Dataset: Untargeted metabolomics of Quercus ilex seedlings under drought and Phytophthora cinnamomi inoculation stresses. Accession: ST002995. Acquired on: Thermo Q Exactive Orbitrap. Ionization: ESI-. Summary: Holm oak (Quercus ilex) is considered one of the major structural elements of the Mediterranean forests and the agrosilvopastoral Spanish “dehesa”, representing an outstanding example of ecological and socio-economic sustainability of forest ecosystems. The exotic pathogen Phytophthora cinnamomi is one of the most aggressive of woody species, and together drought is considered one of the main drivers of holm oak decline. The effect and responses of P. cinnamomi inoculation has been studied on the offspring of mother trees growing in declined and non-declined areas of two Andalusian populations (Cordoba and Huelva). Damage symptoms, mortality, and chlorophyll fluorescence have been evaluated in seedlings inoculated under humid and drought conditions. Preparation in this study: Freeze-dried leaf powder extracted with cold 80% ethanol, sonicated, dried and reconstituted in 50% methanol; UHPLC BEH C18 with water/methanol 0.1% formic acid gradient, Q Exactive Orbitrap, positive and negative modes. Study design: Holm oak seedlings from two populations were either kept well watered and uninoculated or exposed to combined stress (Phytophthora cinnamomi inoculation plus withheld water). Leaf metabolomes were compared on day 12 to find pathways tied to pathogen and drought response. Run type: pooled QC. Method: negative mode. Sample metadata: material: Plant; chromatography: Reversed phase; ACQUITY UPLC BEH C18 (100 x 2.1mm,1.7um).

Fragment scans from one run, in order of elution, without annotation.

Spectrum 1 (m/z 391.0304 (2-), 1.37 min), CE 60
strong (>30%): 300.9994 169.0148 275.0203 125.0246 145.0294
medium (5-30%): 229.0150 124.0166 173.0243 95.0137 123.0088 201.0193 191.0352 147.0450 257.0102 258.0162 690.9417 185.0240 245.0075 133.0299 217.0135 722.6876 654.2878 119.0497 78.9591 459.3130 200.0104 157.0295 233.8393 135.0450 301.1340 274.9923 117.0352 59.0135 252.6979 260.9001 85.3043

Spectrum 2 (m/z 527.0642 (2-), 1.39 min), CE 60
strong (>30%): 300.9991 289.0723 343.0096 123.0452 275.0206 91.4605
medium (5-30%): 315.0148 109.0294 299.0184 341.0303 299.9921 421.0391 125.0241 229.0141 249.0399 145.0296 137.0248 78.9590 201.0202 161.0238 83.0137 157.0306 314.0047 147.0460 677.3357 173.0250 257.0119 331.8943 501.0734 151.0397 189.0190 121.0293 99.4057 131.4953 115.4455 102.6545

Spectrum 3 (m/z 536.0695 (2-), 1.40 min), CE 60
strong (>30%): 300.9992
medium (5-30%): 275.0197 249.0410 145.0298 173.0243 229.0143 299.9908 117.0345 123.0454 302.0034 201.0197 109.0297 245.0093 185.0239 161.0242 200.0113 203.0365 125.0244 257.0092 289.0719 151.0401 147.0451
weak (<5%): 245.0841 123.0089 91.4627 159.0448 283.9956 231.0301 190.0283 91.4583 421.0418 189.0190 172.0170 133.0297 119.0504 137.0249

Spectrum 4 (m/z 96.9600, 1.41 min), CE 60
strong (>30%): 78.9591
weak (<5%): 96.9601

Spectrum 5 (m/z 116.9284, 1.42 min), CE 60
strong (>30%): 116.9286 99.9259
weak (<5%): 73.0295

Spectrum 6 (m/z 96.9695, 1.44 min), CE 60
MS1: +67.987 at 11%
strong (>30%): 78.9591
medium (5-30%): 96.9697

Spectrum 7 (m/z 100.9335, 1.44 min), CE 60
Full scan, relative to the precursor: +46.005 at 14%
strong (>30%): 100.9336
medium (5-30%): 83.9309 73.0294
weak (<5%): 59.0137 75.9559

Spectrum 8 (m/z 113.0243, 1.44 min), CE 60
strong (>30%): 68.9958

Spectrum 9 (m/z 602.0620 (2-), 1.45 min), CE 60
strong (>30%): 300.9999 467.0266 275.0208 289.0724 123.0452 125.0245
medium (5-30%): 493.0039 229.0156 249.0399 145.0296 109.0296 257.0088 137.0247 418.9566 151.0406 523.6666 270.9894 459.0353 91.4621 177.7166 119.0398 272.4294 96.7482 101.4748 84.1169 83.1448

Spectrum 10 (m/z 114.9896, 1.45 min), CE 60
strong (>30%): 68.9958
medium (5-30%): 97.9314
weak (<5%): 78.9592 69.9991 114.9902

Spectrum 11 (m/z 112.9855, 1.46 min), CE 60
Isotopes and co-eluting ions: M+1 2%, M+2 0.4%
strong (>30%): 68.9958
weak (<5%): 112.9857

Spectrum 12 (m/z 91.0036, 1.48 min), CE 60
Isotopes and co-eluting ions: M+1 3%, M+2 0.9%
strong (>30%): 86.1736 56.2739 59.7000 71.3112 63.9911

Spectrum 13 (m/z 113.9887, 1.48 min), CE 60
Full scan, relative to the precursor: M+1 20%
strong (>30%): 68.9958 69.9991
medium (5-30%): 113.9889

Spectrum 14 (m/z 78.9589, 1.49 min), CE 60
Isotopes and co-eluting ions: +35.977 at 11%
strong (>30%): 78.9591
weak (<5%): 62.9641

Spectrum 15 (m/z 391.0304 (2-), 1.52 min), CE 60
strong (>30%): 300.9976 125.0243 275.0210 229.0155 161.0246
medium (5-30%): 91.4599 173.0240 169.0142 78.9591 163.0406 461.1242 249.0411 391.0305 145.0302 85.0299 123.0091 173.5127 202.8004 470.4270 135.0430 131.0664 126.9419 127.6173 55.7033 59.7351

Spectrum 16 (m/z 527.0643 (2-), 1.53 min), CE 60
strong (>30%): 300.9991 289.0723 123.0452 343.0098
medium (5-30%): 275.0193 125.0244 229.0147 109.0294 299.0189 137.0240 315.0155 145.0296 299.9906 151.0404 245.0824 159.0454 201.0198 257.0085 245.0087 173.0246 231.0303 341.0315 185.0244 421.0441 203.0353 203.0721 163.0403 382.0267 149.0243 258.0163 83.0139 189.0190 95.0137 161.0243 91.4610 121.0299

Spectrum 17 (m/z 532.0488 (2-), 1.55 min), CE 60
strong (>30%): 300.9995 249.0393 275.0198 203.0357
medium (5-30%): 91.4628 125.0245 487.0237 201.0198 229.0149 231.0312 91.4581 401.2414 257.0085 153.8477 131.0502 249.0186 155.1412 91.9973 109.9452 101.0069 89.9668 96.7899

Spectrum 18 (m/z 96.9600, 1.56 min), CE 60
strong (>30%): 78.9591
weak (<5%): 96.9602

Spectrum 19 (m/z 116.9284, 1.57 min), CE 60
strong (>30%): 116.9286 99.9259
weak (<5%): 73.0295

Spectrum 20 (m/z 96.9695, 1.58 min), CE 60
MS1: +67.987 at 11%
strong (>30%): 78.9591
medium (5-30%): 96.9697

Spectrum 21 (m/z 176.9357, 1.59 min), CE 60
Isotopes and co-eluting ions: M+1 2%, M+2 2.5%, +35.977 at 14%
strong (>30%): 78.9591
medium (5-30%): 158.9254 176.9359
weak (<5%): 71.0137

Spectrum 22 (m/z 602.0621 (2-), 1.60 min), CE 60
strong (>30%): 300.9986 275.0192 289.0724 467.0256
medium (5-30%): 249.0414 151.0407 125.0244 229.0149 109.0297 245.0830 314.0092 203.0351 137.0240 173.0248 123.0452 299.9917 95.0142 145.0300 563.9495 117.0352 273.0050 201.0196 257.0092 631.0774 490.9827 165.0213 203.0715 164.0494 217.0148 159.0456 140.9593 409.5750 86.1425 148.6757 101.8744 108.8773

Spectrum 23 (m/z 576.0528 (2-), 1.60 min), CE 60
strong (>30%): 300.9994 289.0709 275.0196 343.0102 125.0245
medium (5-30%): 299.0198 137.0246 382.0254 123.0452 109.0296 421.0418 299.9910 151.0402 145.0298 315.0144 245.0822 201.0199 175.0404 341.0304 229.0152 173.0253 203.0358 203.0721 97.0295 161.0244 245.0090 249.0423 83.0137 187.0409 526.1061 382.5280 258.0177 214.0274 149.0243 96.9601 185.0243

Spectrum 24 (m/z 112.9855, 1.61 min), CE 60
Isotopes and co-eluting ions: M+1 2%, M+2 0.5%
strong (>30%): 68.9958
weak (<5%): 112.9856

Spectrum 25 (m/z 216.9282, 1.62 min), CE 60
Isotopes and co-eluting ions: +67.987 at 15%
strong (>30%): 78.9591 96.9696
medium (5-30%): 96.9603

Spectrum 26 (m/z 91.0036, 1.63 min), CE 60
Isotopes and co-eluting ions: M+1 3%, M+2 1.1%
strong (>30%): 79.2383 65.1901 51.5351

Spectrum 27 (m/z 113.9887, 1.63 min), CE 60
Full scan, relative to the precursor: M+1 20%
strong (>30%): 68.9958 69.9991
weak (<5%): 113.9889

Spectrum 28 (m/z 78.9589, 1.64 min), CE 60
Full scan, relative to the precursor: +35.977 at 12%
strong (>30%): 78.9591

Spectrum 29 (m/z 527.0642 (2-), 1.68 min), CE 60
strong (>30%): 300.9992 289.0718 343.0100 315.0144 275.0201
medium (5-30%): 299.0189 109.0296 123.0454 137.0246 125.0245 421.0418 151.0404 145.0295 229.0146 299.9928 203.0709 257.0099 159.0455 341.0299 185.0246 201.0202 245.0832 161.0255 205.0497 173.0243 245.0094 200.0116 273.0062 175.0401 93.0348 117.0346 149.0244 163.0400 283.9952 91.4608 187.0404

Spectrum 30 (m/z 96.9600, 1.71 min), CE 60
strong (>30%): 78.9591
weak (<5%): 96.9602
